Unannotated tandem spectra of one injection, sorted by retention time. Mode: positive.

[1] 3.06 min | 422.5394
#Mass	Abund
413.9828	0.22
402.8864	0.13
386.0186	0.19
377.0180	1.00
354.0673	0.10
349.9766	0.20
342.9538	0.10
329.9561	0.09
325.6988	0.08
294.1044	0.08
291.3593	0.13
290.9287	0.08
289.9479	0.09
283.9811	0.09
263.2300	0.11
255.9492	0.12
248.9177	0.20
241.0547	0.10
233.9662	0.09
229.9183	0.09
186.9561	0.10
172.9170	0.08
167.0246	0.15
153.0006	0.08
149.0115	0.31
131.0028	0.20
122.9154	0.17
97.0274	0.08

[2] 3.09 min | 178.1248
#Mass	Abund
178.1227	1.00
172.9514	0.05
168.0302	0.06
167.0200	0.12
150.0091	0.17
149.0119	0.29
146.9636	0.07
137.0148	0.07
135.0224	0.06
130.9996	0.16
119.0504	0.25
92.0560	0.06

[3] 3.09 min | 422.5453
#Mass	Abund
404.2433	0.18
397.9652	0.31
386.0197	0.31
377.0150	0.62
376.7053	0.18
373.2654	0.19
355.1121	0.27
324.1223	0.17
321.3726	0.31
305.9368	0.19
287.9538	0.24
285.0208	0.22
267.1429	0.18
215.0251	0.22
209.9438	0.18
167.9424	0.20
167.0240	0.92
164.9876	0.19
162.9711	0.20
151.0122	0.20
149.0114	0.70
140.0071	0.24
134.9979	0.20
131.0011	1.00
116.9852	0.17
112.9922	0.26
98.9814	0.20
86.9787	0.25

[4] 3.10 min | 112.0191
#Mass	Abund
106.0052	0.07
103.0232	0.14
102.0273	0.11
99.0199	0.35
93.0204	1.00
90.0156	0.15
84.0160	0.28
75.0098	0.10

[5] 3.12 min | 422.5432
#Mass	Abund
413.9814	0.18
397.0351	0.18
393.9752	0.55
386.0474	0.32
377.0168	1.00
376.7495	0.37
376.3841	0.27
332.0147	0.17
329.9618	0.21
327.9856	0.22
322.0573	0.19
308.9807	0.17
274.9780	0.21
268.9169	0.20
261.0707	0.18
255.9273	0.18
250.9322	0.22
245.9430	0.25
228.0050	0.21
149.1507	0.22
149.0096	0.34
146.0946	0.20
131.0045	0.75
117.0720	0.32
116.9872	0.20
112.9979	0.18
98.9755	0.25
86.9728	0.18

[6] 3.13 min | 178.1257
#Mass	Abund
178.1240	1.00
172.9513	0.08
168.0332	0.07
167.0258	0.18
149.0123	0.36
142.9654	0.09
131.0011	0.05
119.0491	0.19
116.9558	0.05

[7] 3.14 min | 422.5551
#Mass	Abund
398.0401	0.33
397.0318	0.33
381.3909	0.23
377.0079	0.33
376.7524	0.21
355.9481	0.21
346.8045	0.21
336.8885	0.21
332.9576	0.21
317.0364	0.39
310.9535	0.23
310.0066	0.21
296.9356	0.25
260.0295	0.30
258.1405	0.21
247.9312	0.21
245.0390	0.27
227.9603	0.23
206.9678	0.25
199.0649	0.24
182.9471	0.25
167.0173	0.73
160.9907	0.21
154.0392	0.22
149.0123	1.00
131.0017	0.37
117.0932	0.21
100.9880	0.23

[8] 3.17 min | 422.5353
#Mass	Abund
416.7486	0.17
397.0323	0.16
386.0237	0.27
384.3766	0.19
384.0359	0.20
377.9795	0.20
377.0161	1.00
376.7510	0.20
376.3520	0.23
375.1420	0.17
364.9051	0.16
349.9674	0.24
332.9724	0.26
329.2399	0.18
328.0086	0.16
320.9899	0.19
318.8790	0.16
318.6685	0.18
288.9367	0.17
287.9457	0.18
246.9199	0.18
245.9370	0.17
167.0205	0.17
149.0111	0.50
130.9999	0.97
130.9480	0.19
100.9913	0.25
100.9773	0.16

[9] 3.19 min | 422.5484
#Mass	Abund
378.3003	0.33
377.0158	1.00
376.7540	0.30
364.0172	0.38
344.9944	0.25
328.1252	0.22
326.9761	0.23
324.9012	0.24
313.1929	0.22
308.6895	0.29
292.8973	0.22
289.9458	0.23
266.9286	0.31
260.0809	0.22
246.9812	0.22
246.9185	0.26
229.9181	0.25
207.9868	0.22
203.9078	0.22
184.9652	0.22
177.0144	0.39
172.0271	0.32
168.0272	0.41
167.0240	0.68
149.0126	0.90
134.9987	0.34
131.0016	0.85
97.9723	0.28

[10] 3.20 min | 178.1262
#Mass	Abund
178.1228	1.00
170.0340	0.05
167.0228	0.27
155.9763	0.07
150.0115	0.05
149.0145	0.31
131.0029	0.19
119.0530	0.18
119.0036	0.07
101.9974	0.05
99.0034	0.07
91.0563	0.07
90.9505	0.06

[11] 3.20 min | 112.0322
#Mass	Abund
109.0207	0.08
106.0261	0.08
99.0192	0.21
98.9470	0.07
98.0084	0.07
93.0206	1.00
84.0106	0.05
83.9838	0.06
82.9793	0.05
75.0106	0.15

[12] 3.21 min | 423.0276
#Mass	Abund
421.1780	0.15
400.2010	0.18
395.9621	0.18
394.8911	0.14
384.9916	0.18
377.2379	0.23
377.0199	0.82
376.7423	0.20
372.1290	0.15
352.0224	0.14
348.9811	0.16
344.0114	0.17
338.0035	0.24
315.9963	0.15
286.9902	0.14
273.9178	0.19
271.9268	0.19
212.9167	0.14
206.9289	0.17
202.1149	0.14
201.0146	0.17
167.0260	0.37
149.9528	0.22
149.0116	1.00
131.0028	0.57
129.9753	0.15
112.9885	0.14
100.9919	0.15

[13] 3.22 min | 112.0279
#Mass	Abund
112.0289	0.86
108.0206	0.06
103.0204	0.05
100.9890	0.04
99.0208	0.41
97.0102	0.06
93.0207	1.00
92.9833	0.06
88.9493	0.08
88.0183	0.05
84.0153	0.38
81.0098	0.07
75.0084	0.06

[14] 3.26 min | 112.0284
#Mass	Abund
112.0286	0.88
106.0266	0.11
103.0245	0.10
102.0223	0.05
99.0206	0.57
97.0100	0.07
93.0199	1.00
84.0176	0.24
75.0437	0.05
75.0092	0.10

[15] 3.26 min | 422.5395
#Mass	Abund
413.9775	0.11
386.8736	0.15
386.0071	0.11
377.8925	0.14
377.0495	0.19
377.0186	0.46
373.9311	0.11
367.0057	0.15
328.6661	0.15
327.9406	0.11
310.2119	0.14
309.9947	0.11
295.9633	0.12
289.9142	0.10
284.0649	0.15
264.9296	0.11
246.9256	0.10
209.9704	0.10
173.9606	0.11
169.0163	0.12
168.0282	0.13
167.0226	0.41
150.0176	0.33
149.0110	0.27
134.9946	0.11
132.0070	0.11
131.0015	1.00
119.0025	0.14

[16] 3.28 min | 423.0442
#Mass	Abund
421.2062	0.19
403.0305	0.19
381.4186	0.27
379.0668	0.21
377.0241	0.55
376.7510	0.18
376.6821	0.22
331.9446	0.20
329.9459	0.21
290.9217	0.32
278.9765	0.25
278.0038	0.19
269.9349	0.36
247.9357	0.21
246.9221	0.27
228.8889	0.22
212.9127	0.24
185.9533	0.17
170.9868	0.26
167.0293	0.34
150.0232	0.23
149.0110	0.72
140.9993	0.26
135.1162	0.18
132.0038	0.18
131.0042	1.00
118.9659	0.22
87.0459	0.24

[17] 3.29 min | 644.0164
#Mass	Abund
644.0186	1.00
597.1466	0.08
587.0090	0.06
580.7337	0.09
560.3088	0.07
541.1151	0.10
538.9039	0.06
528.0221	0.16
527.0145	0.06
523.9290	0.08
494.0211	0.08
462.9815	0.08
460.7148	0.06
440.7126	0.06
436.9610	0.06
421.1002	0.06
416.9731	0.08
366.8914	0.05
339.0029	0.06
336.9832	0.07
334.1151	0.06
327.1689	0.07
310.9447	0.07
305.8406	0.09
208.0542	0.06
198.1174	0.07
149.0126	0.20
86.0974	0.08

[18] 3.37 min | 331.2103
#Mass	Abund
331.2101	1.00
329.1856	0.25
326.9234	0.07
320.9903	0.06
312.9464	0.06
284.9212	0.08
275.1172	0.07
271.1767	0.07
270.9462	0.07
246.0221	0.07
235.9019	0.09
230.1386	0.07
218.9702	0.10
184.7887	0.05
179.1427	0.07
175.0039	0.08
163.0041	0.05
151.0992	0.08
110.1017	0.08
84.9583	0.05
81.0702	0.08

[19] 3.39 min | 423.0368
#Mass	Abund
415.9193	0.19
397.9561	0.23
397.0411	0.29
386.0131	0.30
377.0157	0.95
376.4054	0.17
374.9298	0.15
326.4041	0.21
320.9196	0.23
311.9344	0.14
308.9139	0.16
307.1631	0.15
272.1293	0.20
269.9361	0.27
248.9540	0.13
245.9376	0.34
243.9375	0.28
242.9343	0.17
232.9228	0.27
204.9787	0.21
187.0305	0.19
167.9406	0.14
167.0228	0.34
150.0157	0.13
149.0127	1.00
141.0225	0.17
131.0070	0.22
130.9869	0.14

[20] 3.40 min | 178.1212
#Mass	Abund
178.1238	1.00
169.0428	0.09
167.0235	0.06
158.0172	0.06
155.9692	0.04
149.0114	0.18
133.0370	0.05
133.0062	0.05
131.0011	0.23
119.0486	0.20
119.0022	0.07

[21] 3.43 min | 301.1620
#Mass	Abund
301.1613	1.00
299.1874	0.06
299.1114	0.06
295.0566	0.04
280.9036	0.06
250.0105	0.05
242.0300	0.03
240.9332	0.05
229.0710	0.06
227.0077	0.06
213.9647	0.09
198.0052	0.08
194.9748	0.08
189.0582	0.06
176.0891	0.06
166.9482	0.12
133.0894	0.08
131.0017	0.05
123.1199	0.06
116.0725	0.04
86.0857	0.06

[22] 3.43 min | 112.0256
#Mass	Abund
112.0290	1.00
106.0137	0.06
103.0109	0.06
102.0233	0.06
99.0454	0.03
99.0198	0.55
95.0172	0.07
93.0207	0.35
90.0158	0.12
88.0048	0.04
84.0151	0.11
82.9799	0.06

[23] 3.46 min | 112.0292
#Mass	Abund
112.0276	1.00
106.0277	0.07
103.0223	0.14
99.0206	0.28
98.0079	0.04
93.0208	0.87
90.0157	0.21
84.0150	0.24

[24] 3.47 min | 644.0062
#Mass	Abund
644.0131	1.00
622.0603	0.07
598.3605	0.08
580.0777	0.06
570.3855	0.07
558.1579	0.06
549.5733	0.08
542.2162	0.06
533.0386	0.04
523.9935	0.07
494.0266	0.09
469.8769	0.06
467.8643	0.04
456.2065	0.07
450.9084	0.05
442.0191	0.08
438.9969	0.06
424.7751	0.08
414.2441	0.07
406.9322	0.05
345.2248	0.06
330.8309	0.08
240.1225	0.06
204.9908	0.06
151.1007	0.09

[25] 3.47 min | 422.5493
#Mass	Abund
400.2517	0.40
397.4342	0.38
387.8900	0.35
382.1415	0.37
380.1869	0.35
378.0256	0.95
377.0162	0.95
355.9392	0.38
318.2032	0.49
300.7056	0.62
292.9802	0.37
287.9567	0.65
247.9352	0.38
246.9299	0.37
246.9053	0.38
245.9415	0.38
214.9696	0.43
194.0087	0.57
181.0277	0.54
168.9718	0.34
168.0295	0.37
167.0295	1.00
162.9681	0.38
153.0048	0.43
150.0078	0.45
149.0092	0.95
131.0058	0.71
94.9235	0.66

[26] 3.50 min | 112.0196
#Mass	Abund
102.0270	0.19
100.9906	0.07
99.0203	0.45
93.0203	1.00
90.1165	0.09
90.0197	0.11
84.0146	0.40
81.0100	0.18
75.0442	0.05

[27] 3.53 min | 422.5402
#Mass	Abund
397.0277	0.21
395.9639	0.20
386.0238	0.55
377.0176	0.31
376.7546	0.22
376.7180	0.22
315.9476	0.20
312.9409	0.19
290.9310	0.24
289.9321	0.24
283.0492	0.17
267.9398	0.22
254.9268	0.20
249.9675	0.17
245.9376	0.40
229.9272	0.18
228.9084	0.20
227.1692	0.21
208.8206	0.18
207.9536	0.22
192.9145	0.16
169.0365	0.28
167.0228	0.69
152.9977	0.18
149.0162	0.36
132.0033	0.16
131.0015	1.00
74.9772	0.22

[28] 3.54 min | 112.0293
#Mass	Abund
112.0292	0.98
109.0191	0.07
106.0189	0.08
102.0241	0.12
100.9900	0.06
99.0206	0.80
98.0058	0.06
95.0540	0.11
93.0207	1.00
89.0035	0.06
88.9516	0.05
85.0168	0.08
84.0154	0.15
75.0439	0.05
75.0076	0.06

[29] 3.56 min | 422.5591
#Mass	Abund
380.1150	0.11
378.0215	0.14
377.9458	0.16
377.0179	1.00
374.8589	0.22
373.9670	0.14
350.0095	0.13
349.2178	0.11
331.9229	0.12
318.0041	0.13
292.9491	0.15
286.9200	0.14
270.0065	0.12
261.8869	0.15
225.9549	0.14
225.8414	0.14
223.0440	0.13
212.9192	0.18
204.9783	0.11
184.0128	0.15
168.0035	0.19
167.0712	0.17
167.0230	0.58
155.0319	0.14
149.0130	0.99
131.0019	0.51
130.9803	0.15
98.9786	0.18

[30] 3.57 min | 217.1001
#Mass	Abund
217.1041	1.00
207.0967	0.11
194.9505	0.07
191.9603	0.09
179.0420	0.08
178.0195	0.08
174.9480	0.05
174.1848	0.10
173.0899	0.09
164.0285	0.07
149.0123	0.09
135.0474	0.11
131.0005	0.10
122.0167	0.07
121.0306	0.11

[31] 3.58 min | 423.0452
#Mass	Abund
421.2284	0.09
415.9782	0.10
398.7756	0.09
386.0209	0.21
377.0178	1.00
376.7739	0.10
372.9637	0.12
342.9598	0.12
338.9431	0.10
331.9387	0.10
329.9480	0.11
328.9435	0.12
308.7189	0.11
290.9260	0.14
274.9355	0.16
272.9257	0.14
267.9477	0.09
266.9697	0.18
228.9772	0.10
221.9377	0.10
211.9782	0.09
210.9105	0.13
187.9659	0.10
185.9763	0.10
185.9481	0.10
149.0103	0.50
147.0114	0.11
131.0010	0.43

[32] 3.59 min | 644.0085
#Mass	Abund
644.0156	1.00
635.5866	0.06
623.0262	0.08
621.3724	0.08
609.9552	0.11
602.9663	0.07
599.2642	0.06
586.4921	0.06
554.1955	0.09
521.2579	0.08
517.0169	0.06
514.0151	0.11
483.0234	0.05
450.9221	0.07
430.9564	0.09
430.2448	0.08
414.9700	0.05
317.0058	0.09
283.0078	0.07
281.1742	0.08
267.0550	0.06
207.0518	0.06
194.0764	0.09
180.8989	0.10
175.1179	0.07
151.0010	0.08

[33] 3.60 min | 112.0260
#Mass	Abund
112.0294	0.45
99.0213	0.27
97.0254	0.06
93.0209	1.00
90.0151	0.06
88.0048	0.05
84.0157	0.21
75.0112	0.21

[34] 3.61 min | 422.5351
#Mass	Abund
415.9681	0.22
402.9979	0.20
393.9594	0.20
387.0181	0.13
382.6509	0.20
377.3768	0.15
377.0221	1.00
355.9522	0.15
347.8158	0.27
327.1565	0.16
295.0209	0.27
287.9542	0.23
269.9425	0.18
252.8839	0.18
250.9105	0.16
247.9306	0.32
229.9788	0.15
227.9254	0.13
210.9251	0.13
204.9729	0.18
188.9617	0.16
167.0229	0.65
156.9048	0.17
149.0112	0.87
131.0022	0.77
125.9923	0.13
100.9928	0.16
93.0343	0.13

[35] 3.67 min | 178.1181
#Mass	Abund
167.0185	0.85
155.9770	0.22
155.0334	0.26
149.9946	0.27
149.0200	0.49
131.0016	1.00
119.0460	0.63
119.0000	0.24
118.9240	0.26
107.0461	0.19
93.0199	0.35
86.9733	0.33

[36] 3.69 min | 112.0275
#Mass	Abund
112.0278	0.56
106.0286	0.06
100.0203	0.05
99.0200	0.25
93.0219	1.00
88.9531	0.11
84.0148	0.11
80.0147	0.08

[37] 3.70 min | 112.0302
#Mass	Abund
112.0290	0.90
100.9895	0.06
99.0201	0.48
98.9474	0.08
95.0123	0.06
93.0209	1.00
90.0141	0.07
84.0142	0.19
75.0088	0.07
74.9760	0.05

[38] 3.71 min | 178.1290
#Mass	Abund
167.0227	0.53
154.9905	0.15
149.0124	1.00
136.9288	0.31
131.0000	0.83
119.0501	0.26
91.0552	0.31

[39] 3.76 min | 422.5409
#Mass	Abund
393.9726	0.28
386.0220	0.35
378.0129	0.24
377.0157	0.68
375.0167	0.15
352.9318	0.15
351.9579	0.17
331.9482	0.21
329.9572	0.13
327.0323	0.17
290.9278	0.12
285.9554	0.14
283.0010	0.11
268.9273	0.15
251.0883	0.12
247.9288	0.12
245.9335	0.15
223.9305	0.12
223.1333	0.13
209.0343	0.11
186.9651	0.12
168.0261	0.27
167.0221	0.28
151.0135	0.12
149.0106	0.73
136.0736	0.14
131.0031	1.00
90.0551	0.12

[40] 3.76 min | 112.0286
#Mass	Abund
112.0304	1.00
106.0273	0.07
99.0215	0.86
93.1210	0.09
93.0524	0.11
93.0202	0.85
90.0141	0.20
88.9506	0.07
84.0172	0.39
75.0055	0.14

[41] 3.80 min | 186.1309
#Mass	Abund
186.1292	0.23
182.1370	0.09
181.9454	0.04
181.1256	0.32
172.9732	0.07
164.9825	0.05
163.9637	0.04
163.1142	1.00
149.0087	0.06
148.9796	0.10
146.9626	0.06
145.1123	0.09
139.9780	0.06
138.0892	0.07
137.0118	0.05
130.9878	0.08
129.9443	0.05
128.0975	0.08
127.1108	0.07
99.9663	0.06
99.0613	0.06
98.9727	0.06
97.0447	0.07

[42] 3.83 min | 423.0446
#Mass	Abund
413.9917	0.32
384.9928	0.30
377.0289	0.96
366.7775	0.31
353.9512	0.31
339.8658	0.26
331.9950	0.24
331.9203	0.24
327.9853	0.37
309.9541	0.24
288.9848	0.27
288.7311	0.32
287.9510	0.24
268.9348	0.24
265.9386	0.30
191.0048	0.32
185.9446	0.28
173.9688	0.23
173.1183	0.29
171.0657	0.23
167.0206	0.24
152.9780	0.25
149.0094	0.50
131.0017	1.00
125.9884	0.26
116.9835	0.23
112.9926	0.24
82.9806	0.27

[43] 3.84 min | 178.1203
#Mass	Abund
178.1221	1.00
168.0250	0.07
167.1395	0.04
167.0313	0.14
167.0031	0.05
166.8016	0.08
149.0136	0.24
147.9914	0.07
131.0015	0.12
125.0200	0.09
119.0473	0.06
112.0278	0.08
92.0574	0.05
91.0552	0.16

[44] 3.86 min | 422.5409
#Mass	Abund
397.9708	0.11
388.0210	0.14
386.0187	0.12
377.0144	1.00
371.0289	0.15
356.9818	0.14
351.9530	0.11
349.9640	0.13
336.9890	0.13
331.9494	0.18
313.0721	0.17
311.9510	0.16
309.9413	0.12
292.9229	0.16
289.9359	0.14
287.9805	0.15
277.9844	0.18
258.8949	0.11
245.9335	0.21
232.9853	0.12
212.9566	0.16
207.9590	0.12
167.0254	0.26
159.1208	0.12
151.0177	0.15
149.0124	0.52
131.0011	0.58
119.0086	0.15

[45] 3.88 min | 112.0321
#Mass	Abund
107.0087	0.09
102.0269	0.22
100.9918	0.18
99.0223	0.56
98.0086	0.05
94.0226	0.09
93.0211	1.00
90.0149	0.07
88.0049	0.09
84.0116	0.18

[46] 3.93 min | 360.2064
#Mass	Abund
360.2055	1.00
342.2530	0.41
341.3312	0.72
338.2093	0.25
313.1965	0.31
289.0793	0.31
284.9899	0.33
282.0300	0.42
271.1549	0.25
263.1658	0.55
250.9770	0.28
221.0307	0.47
201.1022	0.39

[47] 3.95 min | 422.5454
#Mass	Abund
413.9704	0.11
386.0201	0.14
385.4556	0.13
380.4698	0.08
377.0175	1.00
375.9989	0.09
374.9925	0.11
349.9570	0.10
337.0576	0.10
331.9622	0.16
331.1210	0.08
328.9445	0.15
312.7383	0.09
311.8769	0.09
311.2928	0.12
298.8929	0.09
287.1228	0.09
274.9850	0.11
248.9357	0.09
245.9381	0.11
227.1956	0.09
224.9965	0.11
223.0473	0.08
203.0025	0.08
167.0231	0.54
150.0168	0.08
149.0096	0.20
115.0783	0.10

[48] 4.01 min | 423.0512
#Mass	Abund
421.1076	0.49
393.9735	0.18
377.0217	1.00
376.4050	0.21
371.9655	0.18
332.9520	0.18
330.9297	0.39
319.0314	0.30
316.8659	0.18
313.9387	0.30
297.9900	0.21
290.9268	0.18
285.9477	0.18
275.9845	0.25
269.9352	0.19
266.8722	0.20
248.9931	0.18
237.0542	0.18
229.9748	0.18
212.0108	0.25
178.9447	0.21
171.0157	0.23
167.0206	0.33
149.9823	0.18
149.0095	0.82
131.0023	0.45
116.0658	0.17
83.9769	0.18

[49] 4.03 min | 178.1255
#Mass	Abund
178.1224	1.00
167.0223	0.04
166.9967	0.10
165.9685	0.06
155.9765	0.09
155.0352	0.10
153.9760	0.09
149.0100	0.17
134.1687	0.10
131.0023	0.25
120.0520	0.06
119.0479	0.08
118.9661	0.07
100.9905	0.05

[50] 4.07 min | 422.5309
#Mass	Abund
397.0191	0.26
387.3096	0.25
386.0286	0.28
384.0800	0.25
377.0152	0.66
376.7115	0.25
376.4599	0.40
375.0167	0.25
355.9594	0.25
317.3145	0.37
305.2523	0.28
299.0774	0.34
291.9346	0.24
287.9479	0.25
285.1617	0.30
247.9018	0.29
233.1716	0.30
228.9754	0.25
212.9147	0.42
185.0343	0.28
176.0742	0.28
169.0199	0.30
167.0222	0.58
149.0107	1.00
131.0005	0.75
117.0911	0.40
112.9900	0.75
98.9759	0.23

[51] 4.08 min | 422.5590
#Mass	Abund
420.2157	0.17
393.9721	0.27
387.0154	0.19
382.8883	0.22
377.0148	1.00
358.9066	0.17
331.9521	0.14
331.2114	0.14
314.1022	0.20
298.9945	0.20
297.9875	0.19
285.9465	0.13
279.1128	0.16
247.9342	0.23
245.9385	0.14
242.9197	0.18
240.2586	0.17
227.9588	0.13
220.9838	0.25
219.9877	0.18
212.9071	0.14
204.9695	0.14
175.1331	0.14
167.0218	0.29
148.9990	0.14
131.0022	0.66
117.0948	0.14
87.0781	0.15

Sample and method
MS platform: maXis
Study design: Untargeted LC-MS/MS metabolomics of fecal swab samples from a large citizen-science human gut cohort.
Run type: blank
Project: AmericanGut3K dataset
MassIVE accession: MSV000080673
